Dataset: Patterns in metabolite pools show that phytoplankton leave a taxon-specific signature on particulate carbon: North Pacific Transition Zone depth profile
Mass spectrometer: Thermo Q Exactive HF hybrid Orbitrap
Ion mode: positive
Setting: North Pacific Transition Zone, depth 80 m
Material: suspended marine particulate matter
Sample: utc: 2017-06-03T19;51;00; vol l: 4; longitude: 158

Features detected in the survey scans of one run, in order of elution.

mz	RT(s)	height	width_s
159.077	731	6.0e4	9
139.050	731	4.8e4	76
142.071	731	3.8e4	70
256.263	731	3.7e4	51
229.016	731	3.4e4	9
351.018	731	3.2e4	9
194.059	732	1.1e5	203
348.070	732	6.1e4	14
217.107	732	4.7e4	120
416.051	733	1.9e5	13
122.097	733	3.5e4	20
223.096	733	3.5e4	12
416.978	734	5.7e4	37
562.021	734	4.3e4	5
266.106	734	4.2e4	5
190.050	734	4.1e4	29
352.058	734	4.0e4	11
85.040	735	3.7e4	44
396.005	736	4.0e4	16
176.082	736	3.5e4	17
480.940	736	3.4e4	26
145.076	736	3.2e4	12
74.531	736	3.1e4	13
167.050	737	3.6e4	7
201.044	737	3.1e4	50
626.910	739	3.5e4	53
396.970	740	1.9e5	200
279.001	740	9.1e4	171
318.112	740	6.0e4	119
284.295	740	4.4e4	7
329.964	740	4.0e4	56
158.981	740	3.1e4	12
628.908	741	4.7e4	16
124.004	741	3.7e4	28
123.394	741	3.4e4	11
189.062	741	4.1e4	15
710.880	741	3.2e4	8
202.040	742	7.7e4	169
213.094	743	6.4e4	62
135.067	743	4.9e4	121
195.088	743	4.8e4	87
192.113	743	3.6e4	6
185.096	743	3.4e4	12
102.055	744	1.3e5	10
179.093	744	3.9e4	18
120.102	744	3.8e4	6
216.972	744	3.7e4	60
158.027	744	3.2e4	5
252.083	745	2.5e5	8
292.063	745	6.3e4	6
357.026	745	4.5e4	5
138.091	745	3.8e4	116
211.056	746	1.4e5	8
158.154	746	5.5e4	100
175.087	746	3.7e4	19
122.060	746	3.5e4	28
140.056	746	3.3e4	20
161.096	746	3.2e4	15
109.102	746	3.2e4	8
333.082	746	3.2e4	11
171.076	747	6.2e4	9
227.498	747	4.5e4	9
123.007	747	3.3e4	18
130.123	748	6.5e4	38
203.036	748	6.1e4	103
228.123	748	5.0e4	7
206.078	748	4.3e4	11
228.019	748	3.8e4	33
413.110	749	7.3e4	9
279.019	749	4.1e4	27
564.129	749	3.8e4	9
162.103	749	3.3e4	17
188.128	749	3.1e4	13
350.017	750	6.0e4	153
95.048	750	6.0e4	19
371.187	750	5.2e4	10
139.028	750	4.7e4	12
370.991	750	3.8e4	12
145.076	750	3.3e4	5
417.156	750	6.6e4	9
202.108	750	3.7e4	10
167.081	750	3.6e4	30
155.107	750	3.4e4	17
256.264	750	3.3e4	54
267.977	750	3.3e4	33
271.974	751	3.5e4	51
115.060	752	9.4e4	13
74.033	752	4.4e4	16
223.097	752	3.6e4	30
712.879	753	4.0e4	14
162.076	754	6.1e4	9
135.102	754	3.9e4	28
183.994	754	3.6e4	24
249.185	755	4.2e4	107
329.964	755	4.1e4	27
142.123	755	3.9e4	18
353.207	756	4.9e4	32
236.113	756	4.6e4	14
189.062	756	4.3e4	112
157.170	757	8.0e4	42
